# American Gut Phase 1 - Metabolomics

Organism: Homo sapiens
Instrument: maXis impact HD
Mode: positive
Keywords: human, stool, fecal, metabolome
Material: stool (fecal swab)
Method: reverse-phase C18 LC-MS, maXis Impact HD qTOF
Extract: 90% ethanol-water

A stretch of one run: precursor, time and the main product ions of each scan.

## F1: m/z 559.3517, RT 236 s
peak_mz;rel_int (%)
215.127;100
541.318;19
557.314;15
523.311;14
133.086;14
259.152;14
216.129;13
125.096;10
303.185;10
559.352;10
557.642;9
89.060;7
177.114;7
542.310;7
347.203;4
134.090;4
555.987;3
524.308;3

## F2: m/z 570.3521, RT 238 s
peak_mz;rel_int (%)
133.085;100
177.112;98
89.060;98
221.135;56
166.094;38
232.127;34
199.127;33
265.159;29
243.151;26
188.102;22
155.099;21
134.092;18
210.113;16
215.128;15
124.080;15
525.286;14
146.094;13
568.284;13

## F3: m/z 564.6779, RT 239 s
peak_mz;rel_int (%)
177.111;100
89.060;74
133.085;70
221.140;35
124.081;29
155.101;29
102.068;27
80.056;17
199.126;15
146.094;13
254.148;12
131.071;12
168.110;11
353.243;9
195.088;9
190.120;8
441.276;7
368.199;7

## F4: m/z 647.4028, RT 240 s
peak_mz;rel_int (%)
215.127;100
647.400;27
611.361;19
303.181;14
259.155;13
629.375;10
216.130;10
133.084;10
89.059;9
391.228;5
197.120;5
115.075;5
347.202;5
260.152;5
131.074;4
189.115;4
177.109;3
329.201;3

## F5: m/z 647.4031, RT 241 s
peak_mz;rel_int (%)
215.127;100
647.404;47
259.152;27
133.085;16
629.380;14
125.096;12
303.182;11
612.366;11
89.061;11
611.376;10
347.219;9
216.131;9
630.369;6
115.074;6
644.022;6
177.108;5
197.115;5
391.225;5

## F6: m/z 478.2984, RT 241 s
peak_mz;rel_int (%)
478.295;100
380.329;88
381.332;28
398.341;24
144.077;11
133.084;9
177.112;8
382.344;7
89.061;5
188.100;5
124.079;5
399.337;4
459.256;4
475.256;3
375.650;3
214.108;3
278.827;3
283.169;3

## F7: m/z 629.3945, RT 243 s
peak_mz;rel_int (%)
133.085;100
177.112;38
89.062;37
199.125;24
215.125;19
134.088;19
221.141;15
166.090;11
243.140;10
622.377;10
623.686;10
146.094;9
188.102;9
329.142;9
136.930;9
144.072;9
265.167;9
103.040;8

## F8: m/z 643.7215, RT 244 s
peak_mz;rel_int (%)
177.111;100
221.137;76
133.086;73
89.061;54
80.056;28
188.103;27
210.118;26
635.060;19
642.059;17
272.158;16
265.168;15
232.135;15
366.216;15
643.715;14
519.931;14
641.354;14
191.093;13
376.962;13

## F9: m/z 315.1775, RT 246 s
peak_mz;rel_int (%)
315.177;100
287.021;14
300.136;12
275.114;10
143.117;10
271.136;8
157.088;8
289.140;8
161.081;8
255.158;7
272.150;7
274.895;7
304.143;7
188.971;7
200.093;7
257.129;7
294.005;7
299.144;7

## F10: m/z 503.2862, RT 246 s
peak_mz;rel_int (%)
503.285;100
133.085;44
89.060;41
221.140;24
124.080;21
177.109;20
155.099;19
144.077;11
467.208;9
362.188;8
287.174;8
500.263;7
351.722;6
426.319;6
147.090;6
119.088;5
179.100;5
263.188;5

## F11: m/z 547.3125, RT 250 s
peak_mz;rel_int (%)
547.308;100
133.084;20
89.062;15
124.081;13
221.138;13
146.094;12
102.069;10
177.113;9
544.322;7
190.116;6
235.810;6
199.119;6
219.117;5
155.069;5
117.864;5
545.322;5
134.087;4
329.876;4

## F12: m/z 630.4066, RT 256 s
peak_mz;rel_int (%)
199.133;100
630.413;69
89.058;37
133.086;20
134.090;15
627.281;15
177.109;12
200.131;11
102.068;11
595.385;10
405.708;8
614.301;8
223.100;8
212.138;7
243.155;7
259.052;7
146.091;7
607.849;7

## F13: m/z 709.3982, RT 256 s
peak_mz;rel_int (%)
709.395;100
692.385;10
706.451;10
706.365;10
625.390;9
623.643;9
507.276;8
162.093;7
368.713;7
451.274;7
99.079;6
199.131;6
510.161;6
681.421;6
129.066;6
379.138;6
511.104;6
603.251;6

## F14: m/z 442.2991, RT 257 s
peak_mz;rel_int (%)
143.106;100
425.271;33
426.279;13
442.302;12
144.107;8
89.061;7
327.059;6
401.129;5
427.276;5
329.344;5
440.234;4
133.084;4
275.190;4
401.380;4
235.013;4
414.161;4
135.118;4
185.133;4

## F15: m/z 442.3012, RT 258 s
peak_mz;rel_int (%)
143.106;100
425.282;27
442.302;12
144.111;8
133.084;5
89.059;4
229.060;3
332.124;3
340.111;3
428.309;3
221.133;3
153.089;3
440.240;3
426.285;3
189.127;3
216.169;3
316.681;3
401.305;3

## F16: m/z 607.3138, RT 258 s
peak_mz;rel_int (%)
166.087;100
291.169;59
607.307;56
148.075;41
357.143;18
292.170;14
293.183;13
168.098;12
149.084;10
481.219;10
221.141;10
482.230;10
133.084;8
273.158;7
587.292;7
303.178;6
482.195;6
180.102;6

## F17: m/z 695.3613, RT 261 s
peak_mz;rel_int (%)
280.117;100
343.164;27
405.202;24
208.095;22
281.126;13
693.419;10
467.235;9
254.154;8
103.042;8
377.204;8
280.076;7
570.277;7
387.191;7
261.137;7
571.294;7
507.343;6
625.393;6
180.093;6

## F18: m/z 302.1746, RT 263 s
peak_mz;rel_int (%)
302.171;100
141.072;34
169.066;24
243.153;22
142.075;19
112.078;18
215.071;16
197.056;15
300.154;15
237.183;13
138.090;13
179.125;11
131.047;10
151.096;10
105.068;9
123.044;9
148.072;9
283.188;9

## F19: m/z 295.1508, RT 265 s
peak_mz;rel_int (%)
295.149;100
160.973;54
277.035;36
235.129;14
129.071;11
162.972;9
278.035;9
159.979;9
161.975;8
135.118;4
168.799;4
237.112;4
174.108;4
243.130;3
293.139;3
236.131;3
175.106;3
129.032;3

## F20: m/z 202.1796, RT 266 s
peak_mz;rel_int (%)
202.177;100
174.187;66
184.172;23
157.179;9
137.927;8
154.102;7
156.169;7
113.959;7
102.946;6
131.973;6
173.084;5
83.933;4
185.045;4
195.992;4
177.951;4
109.099;4
176.014;4

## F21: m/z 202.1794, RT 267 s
peak_mz;rel_int (%)
202.179;100
184.171;13
174.184;12
166.071;6
185.176;5
93.069;5
157.180;4
174.156;3
178.103;3
161.012;3

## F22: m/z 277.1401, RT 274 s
peak_mz;rel_int (%)
160.973;100
158.976;36
277.139;30
159.978;24
161.975;19
162.970;14
122.999;8
197.001;8
139.114;6
128.065;5
245.109;5
205.104;5
129.074;5
208.993;4
241.077;4
271.771;4
137.130;3
275.049;3

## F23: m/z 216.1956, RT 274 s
peak_mz;rel_int (%)
216.194;100
174.183;73
169.164;12
185.103;11
156.172;8
198.183;7
117.039;7
130.064;7
116.984;7
188.928;6
157.179;6
119.088;5
112.902;5
159.021;5
87.045;5

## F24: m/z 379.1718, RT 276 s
peak_mz;rel_int (%)
319.143;100
302.168;70
267.299;64
107.049;58
330.232;55
346.203;55
177.126;52
297.170;52
149.099;47
159.123;45
197.132;45
247.928;45
118.051;44
259.134;42
321.158;42
350.099;42
162.095;41
163.136;41

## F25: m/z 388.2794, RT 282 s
peak_mz;rel_int (%)
133.103;100
325.251;79
288.032;76
372.259;74
371.256;71
386.213;60
149.094;58
226.117;53
341.211;50
223.090;48
386.715;48
133.088;47
353.252;47
81.034;45
306.157;45
143.084;44
253.176;42
123.042;40

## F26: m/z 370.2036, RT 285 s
peak_mz;rel_int (%)
370.207;100
324.195;19
132.013;16
133.067;15
311.180;15
349.006;11
160.030;11
259.076;10
337.225;10
308.099;10
135.116;9
331.955;9
120.977;9
133.100;9
282.213;9
125.010;8
81.074;8
229.990;8

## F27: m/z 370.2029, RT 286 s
peak_mz;rel_int (%)
370.205;100
177.058;11
132.010;10
324.190;9
191.144;8
358.007;7
114.055;7
361.726;6
149.041;6
157.082;6
215.024;6
251.164;6
133.099;5
187.028;5
325.207;5
240.171;5
247.152;5
93.055;5

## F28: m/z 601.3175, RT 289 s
peak_mz;rel_int (%)
601.319;100
599.271;15
245.153;14
287.133;10
135.123;9
163.109;9
121.072;9
304.150;8
305.175;8
269.127;8
135.055;8
175.082;7
267.038;7
102.065;7
539.221;7
118.073;7
221.131;7
521.129;7

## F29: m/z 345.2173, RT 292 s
peak_mz;rel_int (%)
343.208;100
345.216;80
285.195;23
185.074;14
146.060;10
184.068;9
286.193;9
187.085;7
183.092;7
159.065;7
206.064;6
207.071;6
107.074;6
198.089;5
284.200;5
147.053;5
240.228;5
123.053;5

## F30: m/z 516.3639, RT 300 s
peak_mz;rel_int (%)
171.138;100
514.359;25
497.332;21
172.141;11
498.336;5
89.061;5
133.086;4
177.112;2

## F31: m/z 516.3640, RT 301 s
peak_mz;rel_int (%)
171.138;100
514.359;25
497.332;21
172.141;12
498.335;4
133.086;4
89.061;4
177.112;2

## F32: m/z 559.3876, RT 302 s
peak_mz;rel_int (%)
171.138;100
541.358;20
559.388;13
172.141;11
542.360;6
133.086;5
89.060;4
177.111;2

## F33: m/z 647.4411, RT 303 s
peak_mz;rel_int (%)
171.138;100
647.442;20
629.411;11
172.141;11
133.086;7
89.060;7
630.413;5
177.111;3

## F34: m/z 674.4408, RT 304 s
peak_mz;rel_int (%)
171.137;100
172.141;13
133.086;8
89.060;7
177.111;4
674.436;4
303.214;3
215.164;2

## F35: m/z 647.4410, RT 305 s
peak_mz;rel_int (%)
171.137;100
647.437;18
629.410;11
172.141;10
133.086;8
89.060;8
630.415;4
177.111;3

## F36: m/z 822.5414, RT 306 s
peak_mz;rel_int (%)
171.137;100
822.542;60
172.141;13
133.086;12
805.517;6
177.113;5
89.060;4
215.163;3

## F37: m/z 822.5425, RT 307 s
peak_mz;rel_int (%)
171.137;100
822.541;89
133.084;20
89.062;11
805.518;10
177.112;8
172.145;8
215.166;6
429.240;6
117.091;5
820.495;3
259.190;3
87.046;3
616.396;3
431.260;2
806.522;2
466.154;2
663.353;2

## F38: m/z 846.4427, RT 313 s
peak_mz;rel_int (%)
415.211;100
119.086;53
432.237;42
416.215;31
437.194;25
135.080;18
281.137;12
433.240;11
417.215;5
147.064;4
120.088;4
129.055;4
438.194;2

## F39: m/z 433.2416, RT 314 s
peak_mz;rel_int (%)
119.085;100
135.081;52
415.212;35
281.139;18
416.212;12
120.088;9
107.085;6
405.155;6
129.054;6
133.066;5
282.141;4
417.220;3
367.146;3
111.046;3
136.082;2
145.101;2
147.066;2

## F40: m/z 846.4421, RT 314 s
peak_mz;rel_int (%)
415.211;100
119.085;43
432.237;37
437.193;34
416.215;26
135.080;16
281.138;12
433.242;10
417.216;5
120.090;5
129.055;3
438.197;3
147.065;2

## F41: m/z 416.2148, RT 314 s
peak_mz;rel_int (%)
119.086;100
135.080;14
120.089;11
416.214;2
107.085;2
129.055;2

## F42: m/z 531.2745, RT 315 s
peak_mz;rel_int (%)
119.085;100
531.276;18
133.065;15
118.085;13
120.088;11
263.126;9
397.203;5
307.116;4
411.184;4
134.069;4
135.080;3
264.126;2
177.085;2
243.099;2

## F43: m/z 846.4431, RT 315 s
peak_mz;rel_int (%)
415.211;100
119.086;42
432.238;33
437.193;26
416.216;26
135.080;16
281.137;10
433.241;9
417.217;4
120.089;4
136.083;2
147.066;2
438.194;2

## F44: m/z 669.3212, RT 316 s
peak_mz;rel_int (%)
357.148;100
358.147;46
377.133;17
438.195;10
313.174;10
283.180;9
293.026;9
490.351;9
95.040;9
183.121;9
610.286;9
335.736;8
343.134;8
359.135;8
446.170;8
621.302;8
356.238;8
557.338;8

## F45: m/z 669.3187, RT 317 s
peak_mz;rel_int (%)
357.145;100
358.155;18
571.332;11
669.329;8
593.336;5
569.398;5
139.078;4
515.315;4
490.324;4
136.017;4
270.167;4
276.997;4
131.073;4
459.308;4
344.149;4
362.225;4
375.147;4
136.077;4

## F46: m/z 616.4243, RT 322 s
peak_mz;rel_int (%)
245.936;100
185.152;94
212.915;71
540.012;62
289.940;54
243.942;53
413.974;51
351.958;50
246.916;49
290.925;48
558.016;47
329.958;44
287.946;43
393.965;41
311.942;41
267.939;41
247.932;39
248.918;36

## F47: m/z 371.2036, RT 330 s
peak_mz;rel_int (%)
371.203;100
177.055;4
286.116;4
195.013;3
331.268;3
105.070;3
261.095;3
325.259;3
355.249;3
161.057;2
278.125;2
251.108;2
320.245;2
328.202;2
342.080;2
311.939;2
369.220;2
369.357;2

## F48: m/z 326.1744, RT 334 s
peak_mz;rel_int (%)
326.173;100
165.113;25
131.048;24
91.055;16
161.059;13
98.059;13
185.023;9
213.058;7
95.021;5
308.095;5
103.056;5
123.121;5
209.066;4
265.262;4
282.181;4
311.146;4
150.089;4
263.234;4

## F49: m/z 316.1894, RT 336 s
peak_mz;rel_int (%)
316.188;100
135.043;40
137.135;20
194.151;16
299.257;15
263.240;11
136.052;11
127.116;8
125.965;7
164.066;7
231.100;7
97.101;7
221.183;7
299.201;7
179.172;7
279.226;7
86.098;6
112.075;6

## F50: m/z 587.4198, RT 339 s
peak_mz;rel_int (%)
199.169;100
569.390;22
587.419;21
200.172;12
570.395;8
133.085;5
89.061;4
177.111;3

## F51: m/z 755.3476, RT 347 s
peak_mz;rel_int (%)
753.371;100
755.348;88
693.347;19
695.328;18
696.331;17
635.293;15
453.261;13
455.238;12
694.356;11
515.259;10
119.085;10
633.340;10
253.196;9
198.140;8
190.132;7
157.103;6
195.122;6
197.131;6

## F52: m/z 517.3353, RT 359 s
peak_mz;rel_int (%)
517.335;100
203.179;8
161.132;8
383.240;6
261.222;6
133.081;5
515.322;5
321.240;5
472.172;5
135.117;4
441.278;4
275.202;4
95.085;3
514.316;3
171.137;3
175.151;3
136.122;3
227.199;3

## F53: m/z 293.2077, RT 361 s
peak_mz;rel_int (%)
293.210;100
111.078;23
277.213;12
95.083;10
247.770;10
175.110;9
91.058;8
181.122;7
123.115;7
258.138;7
133.103;6
185.151;6
169.127;6
275.228;5

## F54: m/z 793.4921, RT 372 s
peak_mz;rel_int (%)
790.998;100
791.502;91
133.086;45
89.060;29
177.111;26
227.200;23
247.205;18
291.231;16
789.533;12
221.138;12
335.261;9
790.555;9
243.152;9
87.046;8
166.090;8
407.204;7
790.026;7
495.257;7

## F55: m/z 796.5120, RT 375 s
peak_mz;rel_int (%)
796.512;100
227.201;3
595.331;3
792.558;3
228.203;2
793.476;1

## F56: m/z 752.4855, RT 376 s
peak_mz;rel_int (%)
752.486;100
551.307;3
227.201;2
228.204;2

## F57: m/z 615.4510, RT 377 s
peak_mz;rel_int (%)
227.200;100
615.451;19
597.421;17
228.203;16
598.425;6
133.086;5
89.061;4
177.111;3

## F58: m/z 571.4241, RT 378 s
peak_mz;rel_int (%)
227.200;100
553.396;17
228.203;15
571.425;11
554.399;6
133.086;4
89.061;4
177.112;2

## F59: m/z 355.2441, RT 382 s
peak_mz;rel_int (%)
355.244;100
313.294;8
331.298;8
293.208;6
219.212;6
85.103;5
123.112;5
237.230;5
99.061;5
295.159;5
107.087;5
353.197;5
137.055;4
268.976;4
353.274;4
122.074;4
130.084;4
295.277;4

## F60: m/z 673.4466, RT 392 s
peak_mz;rel_int (%)
673.447;100
177.112;13
671.404;13
670.448;12
133.086;10
670.945;7
670.978;6
89.061;6
247.199;6
309.273;5
87.044;5
159.113;5
335.260;4
557.375;4
407.200;4
671.510;4
437.233;4
637.397;4

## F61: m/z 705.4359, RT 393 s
peak_mz;rel_int (%)
705.440;100
703.445;9
702.501;7
87.041;5
283.242;5
463.308;5
165.088;5
703.518;4
343.258;4
284.245;4
171.117;4
175.152;4
701.932;4
528.292;4
702.435;3
133.084;3
387.737;3
227.173;3

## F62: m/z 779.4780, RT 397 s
peak_mz;rel_int (%)
779.478;100
777.502;11
227.201;11
776.475;9
775.514;6
133.085;4
777.700;3
228.207;3
325.266;3
285.223;2
177.112;2
614.768;2
776.966;2
87.045;2
721.387;2
323.191;2
551.303;2
664.376;2

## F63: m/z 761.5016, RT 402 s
peak_mz;rel_int (%)
761.500;100
758.561;4
133.089;4
759.489;3
757.559;3
325.271;2
465.234;2
525.326;2
87.046;2
309.276;2
706.388;2
759.529;2
645.367;2
307.260;2
463.252;2
163.146;1
691.415;1
544.377;1

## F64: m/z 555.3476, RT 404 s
peak_mz;rel_int (%)
227.200;100
555.345;60
255.233;30
228.204;15
553.298;8
553.365;8
133.085;7
256.233;7
89.061;4
177.112;4
544.851;4
283.257;3
509.356;3
544.354;3
510.372;2
188.103;2
433.260;2
309.276;2

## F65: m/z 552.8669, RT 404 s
peak_mz;rel_int (%)
227.200;100
255.232;43
228.204;13
256.235;9
552.861;9
133.086;6
551.321;6
89.060;4
550.350;4
509.370;4
537.361;4
87.046;4
215.128;3
544.359;3
177.114;3
117.090;3
551.254;2
205.108;2

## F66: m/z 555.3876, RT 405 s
peak_mz;rel_int (%)
227.200;100
255.231;26
228.205;17
256.233;7
553.334;5
89.059;4
552.859;3
257.225;3
552.334;2
232.131;2
510.375;2

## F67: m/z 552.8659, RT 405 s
peak_mz;rel_int (%)
227.200;100
255.231;38
228.203;14
133.085;6
256.230;6
552.863;6
177.113;5
254.149;4
509.366;3
493.313;3
210.112;3
89.062;2
227.160;2
537.382;2

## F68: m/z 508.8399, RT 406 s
peak_mz;rel_int (%)
255.231;100
227.200;48
256.234;15
133.086;12
228.205;10
188.104;8
89.061;7
507.289;5
500.334;5
177.113;5
500.826;5
257.239;4
166.089;4
117.091;4
221.136;4
232.125;3
95.086;2
506.325;2

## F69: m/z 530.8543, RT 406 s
peak_mz;rel_int (%)
255.230;100
529.299;13
89.060;11
522.340;9
256.234;9
133.087;8
457.279;7
529.342;7
177.111;5
522.842;4
256.204;4
530.858;4
144.078;3
254.141;3
232.126;3
257.243;3
502.774;3
99.122;3

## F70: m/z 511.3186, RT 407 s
peak_mz;rel_int (%)
511.318;100
227.200;86
255.231;66
256.235;14
228.203;11
89.060;4
500.327;4
465.353;4
500.839;4
133.086;4
508.310;4
177.111;4
509.307;3
509.341;3
166.090;3
95.087;3
508.839;3
117.092;3

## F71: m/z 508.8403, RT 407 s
peak_mz;rel_int (%)
227.199;100
255.232;95
256.236;16
133.085;13
228.201;13
507.292;9
508.844;7
500.330;7
89.060;6
188.106;6
166.088;5
211.204;5
183.175;3
293.201;3
465.340;3
254.142;3
177.114;3
210.119;3

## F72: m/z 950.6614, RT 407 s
peak_mz;rel_int (%)
255.232;100
950.662;38
256.236;10
89.061;6
133.087;5
177.115;3

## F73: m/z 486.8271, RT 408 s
peak_mz;rel_int (%)
255.230;100
256.236;22
89.061;14
485.272;12
133.085;9
478.318;9
95.085;9
211.204;7
232.126;6
478.819;4
293.195;4
177.110;4
166.088;4
188.103;3
257.241;3
413.253;3
373.214;2
131.068;2

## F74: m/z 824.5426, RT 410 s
peak_mz;rel_int (%)
824.544;100
255.231;4
595.330;2
256.235;2
820.595;2
